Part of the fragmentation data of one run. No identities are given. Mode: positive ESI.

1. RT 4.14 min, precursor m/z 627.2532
451.207; 41 | 479.176; 38 | 489.184; 36 | 493.192; 78 | 493.234; 48 | 494.192; 101 | 494.235; 38 | 503.203; 46 | 504.181; 37 | 508.173; 43 | 512.247; 50 | 517.189; 42 | 521.216; 92 | 522.220; 36 | 531.216; 39 | 533.216; 135 | 534.223; 41 | 535.195; 68 | 536.205; 63 | 537.257; 48 | 539.194; 73 | 539.232; 48 | 540.264; 41 | 549.211; 134 | 550.214; 47 | 553.211; 51 | 566.208; 78 | 567.223; 55 | 568.230; 127 | 577.203; 62 | 595.214; 55 | 600.253; 41 | 607.259; 64 | 609.232; 125 | 625.258; 162 | 627.244; 999

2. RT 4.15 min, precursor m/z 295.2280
123.110; 66 | 126.076; 59 | 135.012; 59 | 135.121; 67 | 141.177; 74 | 145.096; 61 | 147.120; 88 | 160.127; 85 | 162.133; 54 | 165.104; 53 | 165.135; 66 | 175.113; 53 | 176.086; 75 | 179.101; 54 | 197.068; 75 | 197.138; 59 | 203.081; 73 | 209.148; 50 | 225.141; 54 | 227.113; 63 | 229.160; 52 | 241.033; 71 | 243.211; 50 | 244.983; 71 | 250.758; 50 | 255.120; 71 | 259.205; 52 | 275.192; 80 | 277.179; 109 | 279.233; 114 | 281.914; 61 | 283.028; 52 | 293.139; 68 | 293.173; 96 | 293.207; 70 | 295.224; 999

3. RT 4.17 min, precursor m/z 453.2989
121.100; 618 | 123.119; 526 | 126.020; 500 | 128.035; 631 | 166.085; 526 | 168.030; 526 | 171.142; 592 | 180.102; 513 | 185.042; 578 | 187.138; 513 | 200.072; 578 | 207.152; 578 | 245.086; 696 | 247.169; 578 | 278.245; 500 | 282.088; 605 | 282.275; 999 | 322.297; 539 | 326.128; 539 | 330.220; 539 | 337.106; 500 | 338.267; 618 | 340.704; 578 | 346.196; 500 | 348.258; 578 | 364.113; 539 | 364.253; 592 | 375.214; 657 | 393.308; 670 | 397.193; 552 | 399.310; 565 | 408.261; 539 | 416.206; 592 | 424.223; 592 | 434.288; 500 | 451.327; 696

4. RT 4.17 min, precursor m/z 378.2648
110.121; 110 | 121.032; 68 | 121.062; 83 | 138.054; 95 | 145.945; 92 | 156.105; 70 | 165.130; 75 | 173.137; 81 | 176.014; 75 | 187.048; 84 | 189.172; 81 | 195.212; 92 | 204.055; 83 | 206.119; 86 | 223.088; 68 | 233.109; 84 | 240.098; 86 | 241.145; 86 | 247.068; 77 | 254.218; 83 | 264.199; 68 | 279.161; 103 | 279.198; 77 | 295.076; 83 | 302.217; 68 | 316.074; 77 | 328.205; 105 | 335.092; 99 | 337.150; 70 | 344.225; 184 | 344.252; 253 | 345.277; 90 | 362.228; 81 | 362.269; 84 | 376.243; 156 | 378.260; 999

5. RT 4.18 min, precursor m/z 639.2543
253.135; 221 | 439.212; 281 | 469.181; 308 | 483.196; 377 | 484.214; 224 | 493.229; 227 | 503.233; 230 | 505.193; 212 | 506.214; 317 | 510.185; 353 | 510.228; 314 | 511.229; 476 | 512.236; 284 | 521.219; 718 | 522.216; 245 | 527.175; 272 | 527.210; 287 | 534.220; 233 | 539.230; 395 | 540.239; 248 | 544.227; 502 | 550.212; 239 | 554.211; 221 | 555.225; 344 | 556.230; 999 | 557.234; 212 | 563.228; 266 | 564.214; 230 | 566.209; 215 | 567.211; 302 | 569.236; 245 | 579.223; 398 | 583.213; 661 | 607.242; 287 | 636.323; 392 | 639.252; 464

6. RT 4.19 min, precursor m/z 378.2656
96.040; 545 | 97.071; 636 | 110.964; 740 | 119.074; 727 | 134.093; 493 | 137.071; 480 | 155.018; 545 | 155.100; 532 | 169.004; 532 | 175.070; 584 | 192.098; 675 | 246.084; 766 | 250.170; 519 | 256.052; 558 | 266.079; 675 | 270.159; 519 | 279.156; 999 | 281.146; 532 | 284.053; 713 | 299.156; 506 | 308.132; 506 | 312.124; 480 | 313.229; 493 | 316.075; 558 | 322.111; 545 | 330.119; 649 | 336.303; 532 | 344.255; 493 | 349.080; 857 | 356.654; 779 | 360.253; 584 | 363.248; 545 | 371.211; 506 | 376.239; 623 | 376.294; 818 | 376.707; 636

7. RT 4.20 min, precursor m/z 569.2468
257.130; 244 | 264.265; 219 | 313.266; 231 | 346.122; 203 | 403.154; 219 | 431.175; 248 | 441.259; 268 | 445.043; 231 | 446.152; 207 | 467.220; 268 | 468.203; 215 | 469.190; 219 | 470.324; 252 | 482.227; 288 | 492.215; 215 | 495.196; 240 | 497.208; 227 | 510.311; 199 | 518.205; 203 | 525.214; 597 | 526.216; 999 | 537.212; 292 | 540.235; 264 | 541.241; 321 | 548.395; 284 | 548.538; 304 | 549.269; 276 | 549.539; 219 | 551.233; 361 | 552.294; 244 | 554.213; 605 | 555.219; 455 | 563.860; 268 | 565.298; 207 | 567.272; 971 | 567.359; 203

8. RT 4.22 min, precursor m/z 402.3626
95.081; 68 | 162.049; 81 | 167.079; 62 | 193.799; 70 | 195.153; 62 | 201.163; 68 | 206.119; 63 | 211.031; 70 | 211.147; 62 | 215.095; 87 | 226.259; 71 | 228.143; 71 | 237.113; 60 | 239.233; 215 | 240.249; 85 | 259.122; 71 | 267.086; 70 | 269.247; 78 | 277.195; 85 | 283.261; 999 | 283.311; 68 | 284.266; 394 | 300.994; 74 | 322.248; 74 | 323.255; 62 | 325.223; 65 | 337.198; 65 | 339.203; 62 | 340.058; 70 | 353.227; 71 | 364.223; 62 | 379.761; 89 | 383.283; 171 | 384.418; 82 | 400.235; 62 | 400.295; 105

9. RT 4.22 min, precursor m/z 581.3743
209.119; 85 | 276.264; 63 | 278.223; 65 | 280.102; 69 | 280.196; 93 | 301.168; 142 | 311.154; 69 | 322.244; 65 | 343.203; 75 | 353.265; 269 | 354.268; 117 | 378.242; 66 | 408.219; 66 | 414.251; 68 | 423.170; 68 | 448.712; 79 | 451.676; 97 | 453.158; 65 | 460.201; 79 | 477.217; 75 | 481.221; 68 | 494.311; 66 | 509.255; 183 | 515.312; 87 | 519.633; 83 | 535.217; 70 | 537.252; 227 | 548.260; 70 | 551.667; 70 | 553.365; 68 | 564.252; 72 | 578.395; 110 | 579.278; 320 | 579.354; 87 | 579.405; 80 | 581.366; 999

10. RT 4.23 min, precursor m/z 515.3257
105.065; 567 | 106.075; 742 | 115.032; 567 | 122.064; 608 | 157.099; 621 | 160.001; 540 | 163.146; 648 | 164.976; 769 | 179.179; 608 | 196.976; 621 | 205.086; 688 | 207.180; 648 | 213.089; 594 | 231.171; 621 | 242.132; 675 | 275.065; 594 | 279.144; 661 | 293.101; 608 | 300.235; 553 | 345.171; 702 | 348.151; 553 | 370.270; 675 | 389.166; 608 | 420.260; 621 | 427.270; 608 | 437.213; 553 | 440.190; 580 | 448.231; 675 | 469.215; 608 | 476.195; 702 | 497.351; 999 | 498.346; 621 | 506.792; 769 | 512.332; 580 | 513.297; 553 | 513.374; 864

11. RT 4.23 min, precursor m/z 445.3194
130.997; 894 | 153.125; 666 | 165.094; 718 | 166.123; 999 | 166.149; 736 | 182.052; 736 | 209.159; 876 | 225.138; 736 | 263.178; 841 | 266.251; 894 | 285.145; 823 | 287.114; 876 | 299.222; 701 | 301.174; 666 | 316.110; 823 | 323.159; 788 | 327.186; 841 | 331.169; 613 | 337.208; 754 | 338.145; 771 | 350.140; 613 | 362.239; 929 | 365.158; 701 | 369.201; 981 | 392.755; 754 | 399.175; 683 | 427.179; 613 | 428.526; 999 | 443.306; 701 | 443.337; 578

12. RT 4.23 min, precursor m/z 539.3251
103.055; 50 | 116.072; 48 | 141.056; 53 | 149.001; 51 | 155.062; 48 | 156.075; 45 | 177.157; 49 | 185.093; 48 | 188.057; 52 | 193.060; 45 | 199.093; 48 | 238.202; 60 | 257.060; 64 | 259.077; 57 | 279.193; 169 | 280.192; 73 | 285.299; 46 | 286.303; 47 | 333.066; 58 | 341.211; 58 | 375.206; 58 | 381.058; 59 | 383.315; 54 | 405.190; 51 | 413.146; 49 | 439.196; 48 | 451.160; 48 | 466.245; 54 | 492.264; 49 | 496.756; 62 | 504.398; 58 | 505.319; 57 | 527.270; 46 | 537.248; 124 | 537.338; 999 | 539.320; 401

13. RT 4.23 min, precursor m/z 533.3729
145.103; 54 | 155.070; 55 | 156.132; 42 | 158.116; 54 | 168.962; 49 | 195.117; 45 | 208.112; 44 | 221.112; 85 | 238.049; 45 | 261.222; 40 | 270.028; 50 | 277.179; 57 | 279.192; 999 | 280.197; 90 | 283.175; 55 | 303.246; 41 | 307.227; 43 | 309.198; 43 | 315.226; 44 | 324.147; 41 | 328.259; 41 | 334.033; 45 | 335.194; 58 | 337.223; 40 | 379.137; 41 | 385.355; 43 | 406.706; 60 | 410.706; 45 | 434.122; 44 | 447.326; 66 | 489.257; 51 | 512.043; 40 | 522.195; 50 | 529.819; 41 | 530.244; 45 | 533.365; 230

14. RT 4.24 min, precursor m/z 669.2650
410.268; 59 | 414.261; 66 | 479.252; 70 | 494.173; 67 | 495.236; 78 | 506.227; 101 | 507.237; 72 | 509.213; 128 | 518.199; 100 | 519.196; 94 | 523.197; 382 | 524.207; 115 | 524.243; 135 | 525.206; 148 | 526.218; 62 | 533.219; 146 | 534.227; 85 | 535.192; 62 | 535.232; 69 | 536.198; 116 | 539.229; 393 | 540.235; 203 | 550.202; 89 | 551.224; 222 | 552.230; 89 | 553.208; 399 | 554.211; 97 | 555.213; 94 | 568.229; 999 | 569.235; 310 | 570.237; 162 | 595.223; 106 | 596.209; 76 | 597.263; 130 | 626.253; 70 | 666.227; 63

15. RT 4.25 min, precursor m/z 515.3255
60.071; 368 | 95.060; 456 | 118.075; 528 | 141.167; 416 | 148.082; 376 | 156.035; 376 | 171.114; 328 | 230.001; 352 | 256.298; 304 | 258.248; 408 | 258.272; 999 | 259.284; 312 | 261.196; 336 | 263.126; 296 | 300.162; 408 | 301.169; 591 | 313.176; 368 | 357.166; 304 | 358.197; 296 | 368.749; 352 | 382.224; 391 | 386.203; 320 | 391.707; 320 | 423.264; 296 | 438.229; 352 | 438.287; 304 | 449.285; 320 | 450.150; 328 | 486.145; 352 | 494.403; 368 | 495.324; 296 | 499.346; 320 | 504.263; 368 | 512.588; 320 | 512.755; 408 | 513.308; 504

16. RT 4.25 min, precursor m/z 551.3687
97.096; 81 | 139.005; 91 | 182.118; 89 | 189.166; 91 | 215.092; 81 | 235.134; 122 | 251.140; 96 | 262.113; 98 | 263.129; 619 | 265.143; 84 | 269.147; 98 | 272.332; 84 | 279.196; 191 | 281.141; 523 | 282.142; 84 | 292.118; 93 | 295.156; 635 | 295.220; 84 | 296.160; 208 | 298.220; 83 | 299.149; 134 | 301.175; 101 | 311.094; 83 | 313.167; 999 | 314.172; 430 | 331.176; 335 | 332.154; 88 | 332.185; 220 | 333.254; 96 | 343.240; 84 | 405.258; 91 | 424.210; 83 | 458.733; 89 | 549.262; 83 | 549.331; 93 | 549.490; 114

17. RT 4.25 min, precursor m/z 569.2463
105.067; 212 | 110.951; 119 | 147.992; 123 | 149.047; 119 | 165.037; 143 | 175.018; 180 | 186.980; 136 | 233.106; 121 | 274.063; 119 | 279.104; 376 | 279.193; 130 | 280.105; 180 | 295.092; 156 | 297.110; 519 | 298.113; 158 | 301.174; 212 | 311.125; 441 | 315.118; 123 | 315.191; 138 | 329.136; 335 | 459.834; 141 | 510.224; 128 | 525.202; 171 | 526.214; 199 | 534.312; 212 | 535.302; 562 | 536.311; 156 | 537.303; 164 | 540.267; 154 | 548.539; 195 | 549.273; 149 | 551.219; 158 | 554.215; 166 | 566.337; 285 | 567.259; 476 | 567.330; 999

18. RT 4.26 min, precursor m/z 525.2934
105.075; 262 | 139.075; 312 | 169.978; 318 | 207.174; 262 | 227.191; 275 | 250.153; 256 | 273.149; 256 | 279.120; 250 | 279.192; 500 | 280.189; 262 | 285.336; 256 | 301.868; 306 | 302.183; 262 | 327.203; 256 | 340.201; 256 | 344.188; 287 | 392.242; 293 | 398.702; 269 | 407.232; 293 | 421.239; 275 | 423.219; 281 | 424.300; 362 | 437.233; 493 | 461.213; 343 | 466.249; 262 | 491.257; 275 | 493.284; 318 | 494.332; 300 | 498.270; 269 | 507.270; 999 | 509.280; 474 | 511.764; 306 | 512.710; 281 | 522.599; 293 | 523.271; 368 | 523.315; 912

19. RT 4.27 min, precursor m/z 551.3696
119.015; 82 | 173.090; 79 | 185.210; 77 | 193.126; 87 | 208.204; 77 | 217.123; 80 | 225.182; 79 | 237.154; 89 | 251.130; 129 | 263.131; 582 | 267.168; 157 | 269.142; 90 | 278.278; 102 | 279.195; 120 | 280.192; 80 | 281.142; 999 | 282.148; 213 | 283.175; 84 | 287.148; 117 | 295.157; 959 | 297.164; 104 | 299.151; 507 | 300.147; 105 | 313.167; 873 | 314.167; 395 | 318.187; 84 | 331.175; 502 | 332.210; 107 | 350.193; 85 | 373.204; 90 | 401.182; 87 | 416.888; 84 | 423.243; 107 | 506.228; 92 | 530.762; 82 | 549.328; 94

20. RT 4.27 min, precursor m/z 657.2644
279.187; 139 | 301.170; 107 | 331.277; 126 | 371.146; 101 | 397.199; 271 | 398.201; 245 | 399.201; 186 | 429.181; 120 | 469.184; 139 | 470.186; 152 | 483.200; 193 | 484.210; 136 | 509.217; 146 | 510.207; 107 | 511.236; 201 | 512.232; 209 | 522.227; 101 | 523.191; 121 | 523.224; 108 | 525.214; 101 | 539.226; 113 | 540.225; 206 | 542.219; 104 | 551.228; 160 | 553.198; 224 | 554.217; 123 | 554.257; 126 | 555.223; 155 | 556.230; 218 | 557.232; 329 | 568.226; 264 | 568.265; 144 | 583.218; 120 | 595.253; 129 | 655.254; 490 | 657.258; 999

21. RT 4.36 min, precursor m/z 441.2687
119.089; 66 | 120.093; 60 | 129.157; 54 | 146.107; 54 | 158.023; 59 | 158.046; 65 | 174.074; 72 | 177.112; 136 | 182.077; 98 | 202.962; 54 | 207.140; 60 | 221.133; 67 | 230.116; 54 | 260.235; 60 | 276.120; 74 | 279.194; 72 | 281.206; 54 | 319.196; 59 | 326.064; 69 | 347.828; 56 | 368.207; 56 | 404.262; 64 | 410.293; 59 | 412.220; 53 | 412.697; 61 | 424.235; 75 | 424.797; 56 | 437.222; 77 | 438.211; 96 | 438.271; 59 | 438.750; 60 | 439.235; 62 | 439.298; 164 | 439.342; 64 | 439.738; 65 | 441.263; 999

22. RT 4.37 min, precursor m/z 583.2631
127.035; 113 | 184.042; 139 | 193.118; 101 | 212.160; 120 | 233.170; 98 | 233.976; 105 | 264.267; 107 | 287.162; 96 | 288.996; 124 | 297.084; 96 | 299.057; 98 | 301.178; 109 | 343.222; 98 | 352.222; 137 | 357.311; 120 | 379.692; 103 | 427.196; 120 | 437.220; 109 | 451.209; 137 | 479.243; 116 | 495.270; 122 | 496.276; 165 | 521.200; 143 | 521.255; 101 | 528.189; 101 | 537.260; 203 | 539.266; 586 | 540.271; 120 | 541.294; 122 | 551.270; 116 | 563.213; 105 | 580.286; 406 | 580.347; 109 | 581.238; 364 | 581.365; 999 | 583.256; 933

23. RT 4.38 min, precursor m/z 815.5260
91.952; 610 | 97.061; 569 | 136.071; 624 | 149.132; 569 | 191.109; 583 | 225.186; 569 | 228.943; 569 | 240.237; 610 | 250.248; 597 | 270.153; 708 | 313.268; 916 | 321.665; 597 | 388.197; 624 | 402.187; 569 | 419.057; 610 | 419.192; 610 | 421.227; 610 | 423.174; 777 | 447.322; 777 | 458.248; 791 | 542.367; 736 | 543.378; 721 | 561.272; 860 | 604.259; 597 | 631.682; 708 | 641.812; 583 | 679.387; 680 | 688.282; 583 | 704.390; 583 | 708.288; 999 | 749.335; 597 | 757.957; 597 | 790.670; 749 | 797.440; 736 | 811.513; 749 | 813.470; 805

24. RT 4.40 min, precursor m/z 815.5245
95.081; 338 | 133.067; 330 | 149.098; 330 | 177.110; 338 | 217.044; 316 | 225.181; 316 | 244.118; 316 | 245.077; 323 | 257.210; 374 | 275.148; 295 | 282.272; 302 | 288.130; 295 | 293.210; 366 | 353.216; 374 | 388.213; 295 | 398.222; 295 | 412.664; 302 | 419.175; 287 | 436.290; 338 | 480.273; 366 | 481.286; 316 | 484.238; 302 | 491.240; 323 | 494.302; 309 | 516.318; 374 | 539.215; 295 | 552.584; 295 | 561.249; 999 | 563.312; 302 | 584.756; 309 | 594.411; 323 | 633.204; 345 | 653.446; 302 | 769.800; 481 | 812.345; 352 | 813.392; 323

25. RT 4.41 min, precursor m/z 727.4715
127.070; 706 | 178.008; 585 | 193.159; 536 | 199.091; 840 | 220.935; 500 | 251.105; 572 | 281.146; 572 | 301.169; 548 | 302.173; 524 | 331.176; 974 | 380.263; 828 | 380.305; 658 | 406.213; 548 | 419.189; 938 | 463.250; 536 | 484.370; 585 | 492.225; 524 | 507.285; 548 | 517.222; 524 | 562.250; 548 | 568.696; 536 | 577.229; 511 | 594.246; 548 | 600.210; 560 | 628.350; 548 | 641.434; 511 | 661.418; 768 | 706.478; 524 | 707.171; 536 | 710.170; 572 | 717.753; 536 | 724.486; 804 | 725.274; 999 | 725.393; 572 | 725.461; 974 | 725.509; 731

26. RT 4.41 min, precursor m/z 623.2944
447.243; 184 | 461.257; 197 | 473.237; 217 | 474.235; 416 | 475.214; 245 | 475.243; 242 | 491.244; 242 | 501.224; 356 | 501.261; 237 | 503.206; 237 | 518.228; 235 | 529.218; 240 | 532.232; 207 | 533.262; 182 | 534.223; 217 | 536.234; 237 | 537.248; 255 | 545.257; 187 | 547.263; 616 | 548.250; 229 | 548.268; 338 | 549.279; 204 | 551.246; 219 | 563.265; 255 | 568.219; 224 | 573.247; 336 | 574.250; 187 | 575.229; 257 | 579.298; 999 | 580.297; 684 | 589.241; 189 | 605.277; 356 | 606.281; 182 | 607.257; 391 | 609.269; 189 | 621.265; 209

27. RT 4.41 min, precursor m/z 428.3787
105.075; 66 | 137.055; 64 | 147.120; 75 | 154.085; 58 | 155.092; 78 | 171.114; 63 | 176.017; 77 | 207.006; 67 | 222.140; 69 | 226.948; 58 | 229.157; 64 | 267.132; 59 | 279.197; 69 | 289.175; 59 | 301.174; 63 | 302.758; 63 | 305.221; 59 | 309.278; 544 | 310.282; 149 | 312.265; 64 | 313.271; 61 | 329.230; 66 | 334.291; 73 | 339.170; 78 | 339.233; 66 | 343.262; 64 | 349.184; 69 | 355.288; 61 | 391.179; 58 | 397.225; 88 | 407.156; 59 | 408.177; 72 | 411.327; 77 | 426.208; 78 | 426.274; 78 | 428.373; 999

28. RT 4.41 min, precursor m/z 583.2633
229.133; 183 | 265.245; 190 | 276.172; 173 | 279.192; 217 | 354.201; 166 | 386.190; 179 | 417.185; 166 | 428.147; 176 | 431.303; 163 | 436.261; 169 | 451.216; 190 | 458.708; 173 | 463.216; 179 | 466.243; 156 | 477.257; 298 | 494.250; 159 | 503.238; 464 | 510.216; 200 | 515.316; 349 | 516.322; 322 | 535.213; 176 | 535.241; 264 | 537.240; 278 | 537.317; 179 | 539.264; 999 | 540.269; 501 | 540.375; 173 | 541.271; 230 | 547.258; 186 | 549.244; 159 | 552.207; 301 | 567.344; 159 | 579.368; 203 | 580.289; 173 | 581.233; 728 | 581.361; 572

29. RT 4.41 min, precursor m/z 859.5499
193.032; 59 | 243.108; 53 | 279.194; 56 | 296.159; 51 | 299.060; 55 | 301.177; 54 | 304.078; 56 | 338.240; 64 | 397.198; 68 | 421.223; 56 | 433.186; 60 | 441.314; 50 | 455.266; 56 | 462.304; 63 | 485.268; 56 | 498.728; 76 | 515.313; 175 | 521.236; 58 | 528.221; 55 | 555.329; 60 | 569.190; 54 | 583.164; 51 | 583.285; 55 | 601.265; 275 | 602.257; 120 | 634.413; 53 | 646.409; 55 | 647.750; 60 | 714.446; 54 | 768.222; 60 | 780.590; 54 | 844.488; 55 | 847.927; 53 | 856.392; 51 | 857.260; 56 | 859.538; 999

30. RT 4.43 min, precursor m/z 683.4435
171.063; 642 | 215.084; 571 | 357.143; 539 | 419.226; 666 | 435.224; 587 | 597.326; 999 | 627.372; 539 | 679.452; 904 | 680.434; 507 | 681.301; 571

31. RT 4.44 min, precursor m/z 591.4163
147.093; 65 | 199.062; 77 | 200.109; 65 | 224.055; 66 | 224.132; 83 | 225.063; 62 | 243.124; 81 | 279.200; 77 | 289.107; 75 | 290.086; 63 | 320.125; 60 | 355.295; 66 | 369.265; 66 | 395.925; 60 | 407.983; 62 | 425.207; 68 | 435.666; 78 | 451.261; 71 | 461.231; 69 | 462.159; 80 | 468.784; 68 | 493.240; 68 | 513.098; 59 | 523.290; 93 | 523.706; 59 | 528.847; 96 | 538.175; 60 | 549.327; 72 | 573.409; 65 | 574.339; 60 | 576.712; 68 | 588.240; 66 | 588.341; 122 | 588.399; 78 | 589.315; 89 | 591.407; 999

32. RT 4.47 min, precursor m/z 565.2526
236.259; 120 | 256.215; 120 | 264.266; 132 | 286.258; 135 | 351.188; 120 | 421.253; 118 | 431.209; 125 | 435.214; 130 | 450.225; 132 | 463.213; 252 | 465.189; 159 | 465.220; 192 | 465.268; 187 | 491.204; 156 | 493.226; 243 | 493.261; 257 | 494.228; 512 | 502.366; 118 | 507.243; 120 | 519.236; 245 | 521.215; 773 | 522.223; 389 | 533.242; 127 | 536.244; 310 | 537.241; 175 | 538.246; 156 | 547.230; 413 | 548.540; 286 | 549.569; 142 | 550.221; 999 | 551.220; 274 | 552.221; 146 | 553.258; 127 | 563.291; 118 | 563.373; 120 | 563.539; 151

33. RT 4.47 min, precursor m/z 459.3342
130.047; 36 | 163.113; 39 | 201.163; 32 | 205.211; 39 | 210.009; 35 | 218.186; 33 | 231.126; 37 | 250.106; 34 | 259.125; 39 | 267.181; 59 | 269.237; 36 | 282.245; 32 | 291.271; 69 | 312.187; 37 | 313.268; 33 | 315.184; 41 | 324.147; 33 | 329.751; 35 | 335.683; 37 | 337.165; 33 | 342.227; 32 | 343.262; 32 | 356.192; 36 | 384.282; 35 | 385.184; 47 | 390.994; 35 | 400.150; 39 | 412.232; 35 | 419.172; 41 | 437.122; 34 | 439.167; 34 | 439.330; 34 | 441.308; 45 | 441.763; 34 | 457.302; 34 | 459.328; 999

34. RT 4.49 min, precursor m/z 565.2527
148.077; 186 | 149.094; 246 | 175.081; 222 | 253.124; 202 | 264.228; 186 | 311.281; 210 | 388.181; 190 | 409.150; 202 | 415.146; 186 | 419.179; 210 | 434.234; 258 | 450.225; 250 | 452.273; 238 | 453.245; 321 | 465.208; 222 | 477.235; 190 | 487.296; 214 | 494.258; 286 | 504.204; 230 | 507.201; 448 | 509.249; 230 | 513.819; 194 | 521.215; 999 | 522.226; 504 | 536.244; 544 | 537.242; 349 | 538.253; 266 | 547.236; 290 | 548.242; 202 | 549.545; 270 | 550.223; 900 | 550.547; 222 | 551.230; 539 | 552.233; 286 | 561.976; 206 | 562.386; 353

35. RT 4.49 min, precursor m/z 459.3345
135.054; 66 | 142.058; 61 | 163.072; 68 | 170.092; 78 | 193.085; 69 | 203.135; 63 | 228.907; 59 | 231.117; 63 | 235.055; 61 | 243.121; 71 | 267.132; 59 | 269.068; 59 | 274.139; 64 | 292.273; 59 | 308.887; 64 | 319.168; 69 | 353.302; 78 | 359.219; 78 | 359.358; 76 | 371.196; 66 | 374.154; 83 | 381.703; 102 | 384.219; 101 | 388.240; 86 | 403.242; 81 | 408.201; 63 | 410.867; 73 | 419.169; 63 | 420.207; 68 | 422.329; 76 | 442.686; 76 | 448.265; 64 | 453.709; 79 | 456.945; 78 | 457.298; 122 | 459.329; 999

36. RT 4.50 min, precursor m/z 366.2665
83.006; 81 | 127.021; 91 | 134.063; 76 | 139.007; 83 | 157.101; 102 | 172.005; 70 | 185.107; 93 | 212.047; 93 | 217.047; 70 | 235.131; 72 | 273.059; 87 | 286.310; 187 | 287.315; 77 | 294.257; 93 | 296.141; 79 | 297.266; 93 | 298.148; 93 | 320.677; 74 | 323.012; 79 | 355.772; 85 | 364.161; 76 | 364.253; 68 | 366.261; 999

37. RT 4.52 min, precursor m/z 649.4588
234.180; 54 | 239.232; 39 | 295.156; 47 | 303.166; 41 | 313.271; 55 | 360.298; 59 | 430.439; 39 | 430.869; 50 | 435.160; 40 | 465.251; 46 | 466.216; 39 | 503.303; 53 | 507.244; 53 | 532.217; 44 | 533.248; 53 | 541.315; 42 | 545.727; 48 | 547.253; 73 | 548.268; 59 | 552.270; 39 | 552.733; 47 | 553.219; 138 | 567.772; 53 | 568.193; 44 | 570.234; 46 | 573.256; 75 | 574.247; 44 | 605.291; 43 | 606.282; 64 | 607.253; 44 | 631.297; 39 | 645.483; 44 | 646.786; 42 | 647.242; 196 | 647.484; 58 | 649.450; 999

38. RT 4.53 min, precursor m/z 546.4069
59.042; 163 | 109.116; 199 | 126.054; 174 | 136.094; 159 | 199.103; 232 | 209.118; 224 | 216.089; 177 | 218.086; 181 | 227.119; 152 | 247.204; 163 | 282.141; 152 | 287.158; 174 | 335.259; 148 | 403.225; 376 | 405.254; 152 | 411.208; 264 | 419.835; 152 | 421.235; 174 | 423.170; 224 | 425.232; 199 | 429.251; 148 | 433.219; 206 | 449.348; 148 | 459.296; 166 | 464.238; 148 | 465.248; 420 | 467.152; 156 | 471.365; 170 | 477.192; 268 | 512.313; 163 | 519.229; 152 | 520.208; 999 | 521.221; 268 | 529.369; 543 | 534.280; 156 | 544.686; 192

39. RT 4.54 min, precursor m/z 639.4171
181.124; 67 | 187.097; 65 | 190.112; 65 | 288.921; 75 | 338.130; 65 | 423.248; 72 | 459.218; 105 | 460.233; 75 | 474.239; 93 | 476.208; 78 | 477.258; 71 | 481.414; 67 | 491.256; 100 | 495.211; 70 | 503.243; 87 | 515.228; 87 | 517.224; 74 | 519.276; 77 | 524.235; 81 | 530.221; 88 | 536.236; 205 | 537.256; 140 | 547.216; 71 | 547.254; 81 | 553.234; 77 | 563.266; 75 | 564.617; 65 | 565.268; 84 | 568.236; 179 | 573.252; 70 | 589.263; 72 | 591.260; 97 | 593.310; 220 | 594.315; 74 | 623.254; 70 | 637.300; 999

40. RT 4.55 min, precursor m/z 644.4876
133.073; 69 | 211.135; 64 | 262.220; 68 | 263.178; 81 | 285.237; 90 | 288.140; 64 | 325.079; 69 | 344.754; 65 | 371.162; 85 | 462.086; 64 | 477.222; 78 | 481.420; 112 | 482.160; 68 | 482.421; 96 | 491.204; 94 | 519.255; 104 | 520.245; 74 | 524.258; 65 | 537.243; 81 | 538.295; 98 | 552.266; 95 | 553.220; 66 | 568.231; 151 | 569.248; 90 | 582.294; 69 | 588.266; 126 | 596.747; 77 | 607.252; 92 | 613.068; 65 | 623.257; 142 | 640.413; 107 | 641.263; 290 | 641.410; 269 | 642.263; 246 | 642.408; 98 | 644.481; 999

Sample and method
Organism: Cyanobacteria
Instrument: maXis
Preparation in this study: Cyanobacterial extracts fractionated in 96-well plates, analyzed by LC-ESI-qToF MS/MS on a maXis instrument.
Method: LC-ESI-qToF MS/MS, maXis
Study: Cyanobacteria
